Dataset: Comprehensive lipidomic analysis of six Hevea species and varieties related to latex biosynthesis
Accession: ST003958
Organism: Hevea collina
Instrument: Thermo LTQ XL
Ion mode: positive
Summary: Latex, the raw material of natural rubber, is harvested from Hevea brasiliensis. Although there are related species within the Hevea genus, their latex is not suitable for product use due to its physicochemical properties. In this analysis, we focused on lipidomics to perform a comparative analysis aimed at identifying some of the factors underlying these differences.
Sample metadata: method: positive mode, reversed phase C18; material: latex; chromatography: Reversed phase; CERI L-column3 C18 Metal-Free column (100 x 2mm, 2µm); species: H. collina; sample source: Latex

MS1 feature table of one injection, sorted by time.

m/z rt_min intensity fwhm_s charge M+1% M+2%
485.4 1.12 1.1e4 13 - - -
381.1 1.19 1.6e5 18 1 14 6
365.1 1.25 9.7e4 22 1 12 -
203.1 1.25 2.2e4 18 - - -
599.4 1.30 6.6e4 22 1 35 -
216.1 1.30 3.6e4 14 - - -
713.4 1.36 7.9e4 15 1 41 -
882.6 1.36 2.7e4 19 1 47 15
613.4 1.36 1.3e4 15 - - -
996.6 1.43 2.3e4 17 - - -
503.3 1.50 1.0e4 16 1 32 -
850.5 2.11 1.5e4 25 1 49 20
567.4 2.53 1.3e4 10 1 38 -
415.2 2.70 2.0e4 3 - - -
415.2 2.83 2.0e5 14 1 28 -
281.1 2.83 9.8e4 15 1 18 -
437.2 3.40 1.9e4 53 1 32 -
529.4 8.76 5.6e4 12 1 25 5
529.4 9.09 2.6e5 7 - - -
551.4 9.14 6.5e4 10 1 33 -
528.4 9.19 3.7e4 12 - - -
531.4 9.19 3.1e4 13 1 22 -
567.4 9.19 1.2e4 11 - - -
511.4 9.19 1.1e4 12 - - -
529.4 9.22 5.2e5 7 - - -
529.4 9.29 4.4e5 8 - - -
440.4 9.84 3.5e4 13 1 34 -
340.3 9.84 2.2e4 13 1 33 -
1010.5 10.04 2.9e4 44 - - -
1011.5 10.15 1.8e4 37 - - -
531.3 10.30 6.0e4 16 1 36 8
263.1 10.30 4.3e4 15 1 17 -
397.2 10.30 2.2e4 16 1 26 -
381.3 10.62 1.4e4 13 1 36 -
481.3 10.62 1.1e4 11 1 45 -
1258.6 10.82 4.6e4 19 1 72 -
282.3 11.32 4.5e4 11 1 10 -
381.3 11.53 3.6e4 11 1 23 -
723.6 11.53 2.6e4 15 1 56 12
309.3 11.78 1.1e4 43 - - -
468.4 11.83 5.1e4 12 1 32 -
368.4 11.83 2.6e4 11 1 26 -
284.3 12.66 2.1e4 10 1 21 -
355.1 12.67 1.2e4 185 - - -
540.4 13.00 5.3e4 13 1 30 7
340.3 13.00 2.9e4 16 - - -
737.6 13.09 4.0e4 12 1 43 11
699.4 13.29 1.3e4 11 1 51 15
715.2 13.41 1.7e4 342 - - -
751.6 13.48 1.8e4 16 1 47 -
413.3 13.48 1.2e4 31 1 34 -
823.6 13.60 1.1e4 13 1 41 -
231.2 13.67 1.1e4 20 - - -
739.5 13.70 1.1e4 12 1 54 -
546.5 13.87 1.1e4 10 1 38 -
638.4 14.05 1.4e4 13 1 29 -
761.5 14.24 1.2e4 12 1 47 -
338.3 14.29 2.1e4 13 - - -
1006.7 14.36 2.7e4 16 1 71 -
1034.7 14.36 2.3e4 16 1 59 -
640.5 14.43 8.0e4 16 1 42 -
618.5 14.43 3.0e4 19 1 33 -
656.4 14.43 1.3e4 19 1 40 -
204.1 14.43 1.2e4 20 - - -
554.4 14.74 1.2e4 12 - - -
962.7 14.81 9.2e4 18 1 64 25
934.6 14.81 8.7e4 18 1 60 21
955.6 14.81 2.8e4 18 1 50 -
599.4 14.87 3.5e4 16 1 31 -
939.6 14.87 1.3e4 16 - - -
568.5 14.94 5.9e4 16 1 31 -
368.4 14.94 1.9e4 16 - - -
765.6 15.25 2.7e4 15 1 45 -
327.3 15.32 7.3e4 19 1 17 -
493.3 15.32 1.7e4 19 1 30 -
829.6 15.32 1.5e4 18 1 48 -
653.4 15.64 6.6e4 17 1 49 9
1019.6 15.64 3.4e4 17 1 43 -
1014.6 15.64 2.4e4 17 1 53 -
698.5 15.64 1.5e4 12 - - -
610.6 15.78 1.5e4 17 1 48 -
679.5 15.85 7.2e4 14 1 43 -
1226.8 16.05 1.6e4 13 1 96 -
1254.8 16.10 1.3e4 14 1 82 -
751.6 16.30 1.1e4 21 1 44 -
736.5 16.35 1.5e4 19 1 46 -
696.5 16.35 1.1e4 17 1 40 -
1154.7 16.42 1.2e4 14 1 62 -
1138.8 16.54 2.6e4 15 1 65 -
1166.8 16.54 1.8e4 12 1 88 -
355.3 16.67 6.8e4 19 1 18 -
521.4 16.67 2.9e4 19 1 28 -
327.3 16.74 3.3e4 19 1 16 -
1208.8 16.81 1.3e4 14 1 96 -
638.6 16.94 4.3e4 13 1 44 -
726.5 17.01 1.3e4 22 1 49 -
681.5 17.08 5.1e4 17 - - -
427.2 17.08 3.3e4 17 - - -
609.3 17.08 2.4e4 21 - - -
497.4 17.08 1.9e4 17 1 20 -
668.6 17.08 1.5e4 17 1 37 -
1226.8 17.08 1.2e4 18 1 71 -
371.1 17.15 1.1e4 97 - - -
1210.8 17.29 2.7e5 16 1 79 -
1238.8 17.29 1.6e5 16 1 81 -
1231.7 17.29 2.5e4 20 1 80 -
1215.8 17.29 2.1e4 20 1 63 -
764.6 17.74 7.0e4 16 1 44 12
724.6 17.74 4.0e4 18 1 54 -
742.6 17.74 2.0e4 18 1 43 -
562.5 17.74 1.9e4 16 1 34 -
780.5 17.74 1.2e4 16 - - -
586.4 17.91 5.6e4 16 1 39 -
355.2 18.01 1.8e4 10 - - -
468.8 18.08 1.1e5 23 - - -
408.8 18.08 4.4e4 23 - - -
513.8 18.08 4.4e4 23 - - -
404.8 18.08 3.5e4 23 - - -
573.9 18.08 2.7e4 19 - - -
359.8 18.08 2.0e4 23 - - -
466.8 18.08 1.7e4 25 - - -
666.6 18.15 3.0e4 19 1 43 11
779.6 18.20 1.1e4 18 - - -
1193.8 18.44 2.3e4 23 - - -
1220.8 18.44 2.0e4 15 1 81 -
673.5 18.44 1.8e4 15 - - -
1194.8 18.58 3.8e5 16 1 79 -
815.4 18.58 1.2e4 31 - - -
696.5 18.64 2.7e5 20 1 23 4
718.6 18.64 2.3e5 20 1 51 13
365.3 18.64 2.2e5 16 1 24 -
711.5 18.64 2.2e5 24 1 41 11
675.5 18.64 1.7e5 20 1 16 -
690.5 18.64 2.0e4 16 - - -
383.3 18.64 1.5e4 20 1 29 -
780.5 18.64 1.4e4 28 - - -
673.5 18.71 1.2e6 16 - - -
1222.8 18.71 6.7e5 16 - - -
291.2 18.71 4.0e5 16 1 18 2
1224.9 18.71 2.3e5 16 1 31 6
1215.7 18.71 1.3e5 16 1 80 -
1199.8 18.71 7.0e4 16 1 81 -
1208.8 18.71 2.1e4 16 1 82 -
655.5 18.71 1.7e4 20 1 42 -
967.6 18.71 1.3e4 20 1 59 -
962.7 18.71 1.3e4 16 - - -
1194.8 18.77 7.1e5 12 1 82 -
687.5 18.98 3.2e5 20 1 47 12
709.5 18.98 8.9e4 20 1 41 11
725.5 18.98 4.3e4 20 1 43 -
305.2 18.98 3.2e4 16 1 24 -
732.6 18.98 2.1e4 28 - - -
379.3 18.98 1.1e4 12 - - -
427.3 19.11 3.3e4 16 1 26 -
792.6 19.11 1.4e4 16 1 56 -
645.5 19.18 3.4e4 16 1 42 10
667.5 19.18 2.3e4 20 1 53 -
715.2 19.18 1.3e4 127 1 44 -
701.5 19.39 1.2e5 21 - - -
703.5 19.39 1.4e4 16 - - -
663.4 19.57 1.1e5 15 1 51 -
708.5 19.57 4.5e4 15 - - -
663.4 19.70 7.0e4 15 1 34 -
663.4 19.70 4.3e4 15 1 55 -
736.5 19.70 3.8e4 22 1 48 -
663.3 19.70 3.4e4 15 1 42 -
663.3 19.70 3.2e4 15 1 44 -
663.3 19.70 3.2e4 15 1 45 -
708.5 19.70 2.6e4 15 - - -
663.2 19.70 2.4e4 15 1 60 -
663.2 19.70 2.2e4 15 1 64 -
664.4 19.70 2.0e4 19 - - -
663.1 19.70 1.5e4 15 - - -
663.1 19.70 1.4e4 15 - - -
664.3 19.70 1.4e4 26 - - -
1259.6 19.70 1.3e4 23 - - -
663.0 19.70 1.2e4 15 - - -
1106.7 19.70 1.2e4 23 - - -
751.5 19.70 1.1e4 15 - - -
663.5 19.76 9.7e6 15 1 46 11
1342.9 19.76 8.5e5 15 1 89 -
607.4 19.76 6.4e5 15 1 40 9
685.4 19.76 5.3e5 15 1 46 10
680.5 19.76 4.8e5 15 1 45 11
1371.0 19.76 3.9e5 15 1 93 -
701.4 19.76 1.9e5 15 1 43 8
1325.9 19.76 1.2e5 15 1 81 -
551.3 19.76 1.1e5 26 1 44 -
1347.9 19.76 1.1e5 15 1 95 -
694.5 19.76 6.3e4 15 1 39 -
736.5 19.76 4.1e4 15 1 46 -
723.5 19.76 3.7e4 19 1 61 -
1129.9 19.76 2.6e4 23 - - -
663.7 19.76 2.2e4 15 1 64 -
495.3 19.76 2.1e4 15 - - -
663.2 19.76 1.9e4 15 - - -
663.1 19.76 1.6e4 15 - - -
708.6 19.76 1.5e4 11 - - -
663.2 19.76 1.3e4 15 - - -
1146.6 19.76 1.3e4 22 - - -
750.5 19.76 1.3e4 15 - - -
663.1 19.76 1.2e4 15 - - -
663.0 19.76 1.2e4 15 - - -
663.5 19.82 6.7e6 15 1 67 16
708.5 19.82 2.4e6 12 1 66 16
663.5 19.89 3.1e6 12 1 46 -
654.6 19.89 2.6e4 16 - - -
838.6 19.96 3.1e4 16 - - -
659.5 20.02 2.3e4 12 - - -
741.6 20.02 2.2e4 12 1 36 -
669.5 20.09 4.7e4 20 1 42 9
291.2 20.09 1.8e4 32 - - -
692.6 20.09 1.2e4 16 1 59 -
647.5 20.16 5.7e4 20 1 45 -
979.7 20.16 1.7e4 20 1 82 -
1037.7 20.22 1.7e4 24 1 38 26
1060.8 20.22 1.7e4 24 1 72 -
663.5 20.29 9.6e5 24 - - -
710.6 20.29 2.0e4 12 - - -
682.6 20.29 1.3e4 20 1 34 -
665.5 20.36 1.5e5 16 - - -
685.4 20.36 5.7e4 16 - - -
605.5 20.36 2.2e4 24 1 52 -
820.6 20.36 1.3e4 16 - - -
830.7 20.49 1.7e4 20 1 46 -
313.3 20.49 1.5e4 20 - - -
668.6 20.49 1.1e4 16 - - -
615.5 20.56 2.8e4 20 1 52 -
337.3 20.56 1.8e4 20 1 22 -
852.7 20.56 1.8e4 20 1 61 -
575.5 20.56 1.3e4 20 - - -
641.5 20.63 2.2e4 16 1 42 -
339.3 20.63 1.1e4 24 - - -
980.7 20.97 1.4e4 16 - - -
977.7 21.04 3.3e4 20 1 55 -
1035.7 21.04 3.0e4 21 1 63 -
995.7 21.04 2.6e4 21 1 63 -
1058.8 21.04 2.4e4 21 1 61 29
844.7 21.11 9.1e4 16 1 51 15
866.7 21.11 9.0e4 16 1 53 16
682.6 21.11 5.8e4 16 1 48 -
882.6 21.11 1.9e4 16 - - -
1072.8 21.11 1.1e4 16 1 98 -
1042.8 21.24 4.8e4 20 1 70 25
1014.8 21.24 2.1e4 20 1 65 -
1019.7 21.24 2.0e4 24 1 81 24
979.7 21.31 1.9e5 20 1 67 23
1024.8 21.31 6.0e4 16 1 70 21
649.5 21.31 3.8e4 20 1 42 -
671.5 21.31 2.6e4 16 1 48 -
1001.7 21.31 1.7e4 20 1 68 -
291.2 21.31 1.3e4 16 - - -
996.7 21.31 1.3e4 16 1 74 -
769.6 21.45 1.3e4 16 - - -
848.7 21.52 2.0e4 21 1 59 -
808.7 21.52 1.3e4 21 1 67 -
826.7 21.52 1.2e4 21 - - -
993.7 21.58 1.4e4 25 1 65 -
656.6 21.58 1.2e4 17 - - -
880.7 21.65 1.7e4 16 - - -
858.7 21.65 1.7e4 21 - - -
961.7 21.72 8.9e4 21 1 63 20
1017.7 21.72 1.7e4 16 1 49 -
341.3 21.72 1.6e4 21 - - -
1304.9 21.72 1.3e4 16 1 87 -
696.6 21.72 1.2e4 21 1 50 -
1033.7 21.72 1.2e4 16 1 65 -
977.7 21.72 1.2e4 29 - - -
643.5 21.79 3.1e4 21 1 40 -
603.5 21.79 1.4e4 21 1 42 -
908.7 21.86 2.9e4 12 1 56 -
930.7 21.86 1.8e4 12 1 64 -
591.4 21.99 1.3e4 16 - - -
926.8 22.13 3.1e4 16 1 66 20
881.7 22.13 2.3e4 21 1 61 -
778.7 22.13 2.2e4 12 - - -
750.6 22.13 1.9e4 16 1 62 -
673.6 22.13 1.8e4 16 1 56 -
682.6 22.20 3.3e4 16 1 58 -
872.7 22.20 2.6e4 21 1 55 -
894.7 22.20 2.4e4 21 1 56 -
710.7 22.20 1.6e4 21 1 38 -
704.6 22.20 1.2e4 12 - - -
975.7 22.27 1.4e4 37 1 66 -
468.8 22.40 2.5e4 21 - - -
889.7 22.47 7.6e4 16 1 62 19
912.7 22.47 5.4e4 16 1 67 22
867.7 22.47 3.9e4 16 1 65 -
570.4 22.47 3.3e4 12 1 33 -
905.6 22.47 3.0e4 16 1 58 -
884.7 22.47 2.9e4 16 - - -
397.4 22.47 1.5e4 16 - - -
812.7 22.47 1.4e4 21 1 51 -
684.6 22.68 5.7e4 21 1 37 -
706.6 22.68 2.4e4 12 - - -
835.6 22.68 1.3e4 21 1 56 -
1066.8 22.75 2.2e4 16 1 83 -
1038.7 22.75 1.8e4 12 1 74 -
1022.7 22.75 1.2e4 16 - - -
856.7 22.95 6.0e4 16 1 55 -
861.7 22.95 4.8e4 16 1 63 16
884.7 22.95 3.4e4 16 1 64 22
878.7 22.95 1.7e4 12 - - -
877.6 22.95 1.3e4 20 1 74 -
772.6 22.95 1.2e4 12 - - -
904.7 23.02 2.0e4 21 - - -
727.5 23.02 1.8e4 20 1 64 -
807.2 23.02 1.3e4 159 1 56 -
882.7 23.09 2.2e4 25 1 61 -
715.2 23.23 1.6e4 207 - - -
792.2 23.23 1.5e4 211 - - -
355.1 23.34 1.1e4 134 - - -
648.5 23.34 6.0e6 10 1 5 7
647.5 23.41 2.6e7 9 1 0 10
648.5 23.41 1.2e7 9 1 23 4
663.4 23.41 6.5e4 12 1 59 -
647.7 23.41 6.2e4 13 1 30 -
647.8 23.41 5.5e4 13 1 34 -
591.4 23.41 4.9e4 9 1 35 -
647.9 23.41 4.9e4 13 1 39 -
708.5 23.41 3.8e4 17 - - -
647.8 23.41 3.6e4 17 1 52 -
648.3 23.41 3.5e4 17 - - -
647.1 23.41 3.5e4 19 - - -
648.2 23.41 3.2e4 19 - - -
648.1 23.41 2.9e4 13 1 65 -
646.7 23.41 2.0e4 9 - - -
295.2 23.41 1.9e4 13 - - -
647.5 23.46 2.4e7 13 1 0 11
648.5 23.46 1.1e7 20 1 25 4
347.2 23.46 8.0e4 13 - - -
647.7 23.46 6.8e4 13 1 27 -
647.7 23.46 6.8e4 17 1 27 -
647.7 23.46 6.1e4 17 1 31 -
647.7 23.46 5.9e4 13 1 32 -
647.2 23.46 5.7e4 17 1 66 -
647.2 23.46 5.4e4 17 1 66 -
403.2 23.46 5.4e4 17 1 26 -
647.7 23.46 5.3e4 17 1 35 -
647.8 23.46 5.0e4 17 1 37 -
647.7 23.46 5.0e4 13 1 38 -
647.8 23.46 5.0e4 13 1 38 -
647.8 23.46 4.8e4 16 1 39 -
355.2 23.46 4.7e4 17 - - -
647.2 23.46 4.5e4 19 1 65 -
1129.9 23.46 4.3e4 17 - - -
647.8 23.46 4.3e4 13 1 43 -
647.8 23.46 4.2e4 13 1 44 -
647.1 23.46 4.1e4 20 - - -
647.2 23.46 4.0e4 23 - - -
647.9 23.46 3.9e4 13 1 48 -
501.3 23.46 3.6e4 17 1 35 -
647.1 23.46 3.4e4 17 - - -
647.9 23.46 3.3e4 17 1 56 -
647.1 23.46 3.2e4 17 - - -
239.1 23.46 3.2e4 13 - - -
648.2 23.46 3.1e4 13 1 60 -
648.1 23.46 3.1e4 9 1 60 -
648.2 23.46 3.1e4 17 1 60 -
647.1 23.46 3.1e4 19 - - -
648.2 23.46 3.1e4 19 - - -
647.1 23.46 3.0e4 17 - - -
647.0 23.46 2.9e4 17 - - -
459.3 23.46 2.6e4 16 - - -
647.0 23.46 2.6e4 17 - - -
1106.7 23.46 2.4e4 17 - - -
647.0 23.46 2.4e4 20 - - -
646.9 23.46 2.3e4 17 - - -
646.9 23.46 2.2e4 20 - - -
646.9 23.46 2.1e4 17 - - -
647.0 23.46 2.1e4 19 - - -
646.9 23.46 2.0e4 17 - - -
646.8 23.46 2.0e4 9 - - -
646.9 23.46 2.0e4 13 - - -
646.8 23.46 1.9e4 17 - - -
647.0 23.46 1.9e4 19 - - -
646.7 23.46 1.6e4 16 - - -
646.8 23.46 1.6e4 19 - - -
646.8 23.46 1.6e4 13 - - -
646.9 23.46 1.4e4 16 - - -
646.7 23.46 1.4e4 16 - - -
646.6 23.46 1.3e4 13 - - -
646.7 23.46 1.1e4 9 - - -
647.5 23.49 2.3e7 13 1 0 12
647.3 23.49 7.8e4 17 1 48 -
648.4 23.49 6.6e4 17 1 42 -
647.2 23.49 4.7e4 17 1 62 -
647.1 23.49 4.7e4 17 1 63 -
647.2 23.49 4.6e4 19 1 63 -
648.3 23.49 3.5e4 17 - - -
647.0 23.49 3.1e4 17 - - -
647.0 23.49 2.7e4 20 - - -
646.6 23.49 1.6e4 13 - - -
940.7 23.55 9.9e4 13 1 59 -
968.8 23.55 9.4e4 17 1 73 -
832.7 23.55 5.5e4 13 1 56 -
837.7 23.55 5.1e4 17 1 74 -
923.7 23.55 4.0e4 13 1 66 -
994.8 23.55 3.4e4 17 1 67 -
860.7 23.55 2.8e4 15 - - -
